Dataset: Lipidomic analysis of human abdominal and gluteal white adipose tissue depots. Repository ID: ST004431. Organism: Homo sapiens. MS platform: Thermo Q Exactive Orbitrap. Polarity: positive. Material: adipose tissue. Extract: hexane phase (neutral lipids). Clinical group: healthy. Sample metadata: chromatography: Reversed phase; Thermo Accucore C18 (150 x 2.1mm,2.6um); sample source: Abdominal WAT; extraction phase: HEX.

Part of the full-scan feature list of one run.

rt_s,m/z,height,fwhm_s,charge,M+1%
1724,518.3706,1.0e5,321,-,-
1724,464.3753,7.5e4,16,-,-
1727,878.7385,1.4e5,449,-,-
1727,258.1366,9.5e4,123,-,-
1732,274.8819,1.2e5,370,-,-
1732,303.1584,8.1e4,40,-,-
1732,486.3799,7.7e4,46,-,-
1735,420.3332,9.2e4,24,-,-
1735,923.7437,9.1e4,85,-,-
1735,870.7574,7.7e4,27,-,-
1738,356.2892,8.6e4,77,-,-
1738,565.8199,8.6e4,32,-,-
1738,261.2218,7.9e4,35,-,-
1738,312.2256,6.8e4,24,-,-
1743,698.5944,1.0e5,136,-,-
1743,470.3337,8.2e4,35,-,-
1743,919.8155,7.8e4,45,-,-
1746,334.8375,7.3e4,27,-,-
1748,362.2267,8.6e4,24,-,-
1748,325.2378,7.8e4,48,-,-
1751,495.8352,1.4e5,411,-,-
1751,300.2025,1.1e5,367,-,-
1751,656.5831,8.1e4,27,-,-
1754,619.3534,9.9e4,340,-,-
1754,263.1647,8.4e4,147,-,-
1754,371.3272,7.7e4,16,-,-
1754,310.2387,7.7e4,24,-,-
1754,353.2308,7.3e4,40,-,-
1756,340.2936,1.0e5,51,-,-
1756,696.5791,8.8e4,94,-,-
1756,652.5531,7.8e4,24,-,-
1759,341.2328,8.3e4,24,-,-
1762,497.8321,9.1e4,166,-,-
1764,363.3113,9.2e4,21,-,-
1770,513.4203,1.1e5,365,-,-
1770,478.1793,8.7e4,48,-,-
1770,294.2150,7.2e4,21,-,-
1772,647.3851,1.6e5,441,-,-
1775,251.1859,9.5e5,594,-,-
1775,300.2176,9.4e4,192,-,-
1778,536.8038,1.6e5,348,-,-
1778,294.2412,7.6e4,32,-,-
1783,541.4518,8.8e4,59,-,-
1783,446.3484,8.6e4,16,-,-
1786,344.8664,2.0e5,441,-,-
1788,468.8161,1.7e5,368,-,-
1788,606.7884,1.4e5,340,-,-
1788,257.1366,9.7e4,24,-,-
1788,565.8197,9.4e4,157,-,-
1788,275.2011,9.1e4,117,-,-
1788,341.2327,8.4e4,24,-,-
1788,282.2798,7.8e4,32,-,-
1791,284.9619,3.4e5,436,-,-
1791,415.2736,3.3e5,414,-,-
1791,563.8229,1.3e5,401,-,-
1791,326.3425,7.8e4,21,-,-
1796,437.3467,8.4e4,69,-,-
1796,420.3333,8.3e4,64,-,-
1799,402.8253,1.9e5,392,-,-
1799,367.2470,7.7e4,24,-,-
1802,753.6448,1.0e5,185,-,-
1802,793.7123,7.6e4,24,-,-
1804,470.8130,1.5e5,368,-,-
1804,459.3032,9.7e4,144,-,-
1804,742.7632,9.2e4,112,-,-
1804,486.3800,7.5e4,32,-,-
1807,558.5109,1.4e5,462,-,-
1807,271.1894,9.3e4,174,-,-
1807,340.2937,8.5e4,24,-,-
1810,284.9108,2.3e5,494,-,-
1810,351.2532,9.2e4,165,-,-
1810,490.3758,8.7e4,21,-,-
1810,739.6292,8.1e4,67,-,-
1812,363.1723,8.8e4,37,-,-
1812,303.1583,8.0e4,75,-,-
1812,426.2190,7.9e4,45,-,-
1815,468.3909,4.1e5,526,-,-
1815,538.8008,1.7e5,362,-,-
1815,895.7171,1.0e5,149,-,-
1815,261.2219,8.6e4,27,-,-
1815,341.0944,8.5e4,29,-,-
1815,656.5832,7.8e4,11,-,-
1815,604.5390,7.8e4,19,-,-
1818,294.2410,8.2e4,32,-,-
1820,251.2010,3.5e5,576,-,-
1820,767.6971,8.4e4,16,-,-
1826,275.2588,1.9e5,507,-,-
1826,328.3581,1.1e5,387,-,-
1826,740.7662,1.0e5,248,-,-
1826,388.2551,1.0e5,257,-,-
1826,437.3467,8.2e4,16,-,-
1826,923.7439,7.8e4,27,-,-
1826,648.4642,7.5e4,29,-,-
1828,575.8485,8.2e4,35,-,-
1828,627.5409,7.6e4,19,-,-
1831,441.2987,7.2e5,414,-,-
1831,801.6960,8.8e4,19,-,-
1831,739.6291,8.8e4,29,-,-
1831,365.1063,7.6e4,16,-,-
1834,522.3860,9.5e4,213,-,-
1836,480.8419,3.1e5,414,-,-
1836,256.2641,1.8e5,515,-,-
1836,553.4610,1.3e5,294,-,-
1836,557.4462,1.0e5,190,-,-
1836,1032.7737,9.6e4,35,-,-
1839,750.6258,9.4e4,93,-,-
1839,464.9125,8.8e4,53,-,-
1842,272.2226,9.1e4,64,-,-
1842,371.3274,8.5e4,61,-,-
1842,373.2958,7.3e4,35,-,-
1844,284.9939,1.4e5,321,-,-
1844,363.3112,9.2e4,168,-,-
1844,556.9443,8.9e4,24,-,-
1847,442.3708,1.1e5,184,-,-
1847,310.2384,7.7e4,27,-,-
1850,478.9282,8.1e4,53,-,-
1852,490.3757,8.4e4,62,-,-
1855,497.8320,9.6e4,67,-,-
1858,464.3594,8.4e4,24,-,-
1858,895.7188,7.9e4,30,-,-
1860,342.8694,3.0e5,438,-,-
1860,363.1724,9.0e4,32,-,-
1860,858.7597,8.7e4,38,-,-
1860,596.4375,7.6e4,24,-,-
1863,616.8171,2.4e5,277,-,-
1863,569.4347,1.9e5,288,-,-
1863,674.7759,1.2e5,291,-,-
1863,497.4255,9.3e4,133,-,-
1863,371.3274,8.1e4,35,-,-
1866,410.8572,5.8e5,430,-,-
1866,548.8296,2.7e5,316,-,-
1866,442.3024,2.2e5,438,-,-
1868,268.2124,1.4e5,481,-,-
1871,696.5788,8.4e4,83,-,-
1871,420.3332,8.2e4,40,-,-
1871,341.2327,8.1e4,40,-,-
1874,354.8951,4.2e5,275,-,-
1874,672.7786,1.3e5,286,-,-
1874,604.5392,7.5e4,16,-,-
1874,353.2309,7.3e4,16,-,-
1876,686.4405,1.3e5,335,-,-
1876,702.5378,1.0e5,216,-,-
1879,261.0774,1.8e5,329,-,-
1879,631.8103,1.3e5,318,-,-
1879,426.2192,8.8e4,37,-,-
1882,655.5722,9.3e4,144,-,-
1884,892.7964,2.7e5,515,-,-
1884,864.7657,2.2e5,513,1,54
1884,916.7973,1.5e5,279,-,-
1884,904.7579,1.3e5,384,-,-
1884,862.7505,1.2e5,297,-,-
1884,352.9844,9.4e4,19,-,-
1884,907.8499,8.9e4,37,-,-
1884,863.7917,8.8e4,61,-,-
1884,932.7946,8.6e4,21,-,-
1884,739.6292,7.4e4,24,-,-
1887,309.2059,3.0e5,555,-,-
1887,429.2621,2.1e5,403,-,-
1887,820.7801,1.3e5,211,-,-
1890,478.8450,4.9e5,392,-,-
1890,281.1743,1.7e5,497,-,-
1892,552.1983,1.1e5,379,-,-
1892,596.4377,8.8e4,37,-,-
1892,337.2741,8.8e4,69,-,-
1895,337.2355,1.2e5,269,-,-
1895,335.2571,8.7e4,144,-,-
1895,285.2987,8.3e4,37,-,-
1898,888.7664,1.7e5,264,-,-
1898,627.5405,8.4e4,69,-,-
1898,373.2955,7.6e4,37,-,-
1900,584.4746,1.9e5,555,-,-
1900,899.7916,8.6e4,43,-,-
1903,469.3303,2.7e5,417,-,-
1903,497.4253,9.3e4,59,-,-
1903,570.4378,9.1e4,195,-,-
1903,656.5834,8.0e4,16,-,-
1903,341.0943,7.5e4,40,-,-
1906,416.3548,9.3e4,171,-,-
1906,329.1595,6.8e4,19,-,-
1908,293.1737,1.1e5,332,-,-
1908,507.8606,1.1e5,221,-,-
1911,549.4147,1.7e5,462,-,-
1911,742.7632,1.1e5,101,-,-
1914,682.8075,3.3e5,256,-,-
1914,394.3027,2.3e5,417,-,-
1914,448.3512,9.0e4,152,-,-
1916,385.2356,1.5e5,387,-,-
1916,687.2030,8.2e4,21,-,-
1916,446.3481,8.2e4,13,-,-
1916,305.1731,8.0e4,32,-,-
1916,761.8255,7.1e4,11,-,-
1919,685.4372,2.7e5,417,-,-
1919,267.1726,2.0e5,499,-,-
1919,455.3145,1.7e5,403,-,-
1919,311.2577,1.5e5,462,-,-
1919,865.7692,1.1e5,59,-,-
1919,1042.8029,6.7e4,13,-,-
1922,614.8200,3.9e5,277,-,-
1922,425.2159,3.4e5,470,-,-
1922,430.2439,2.0e5,285,-,-
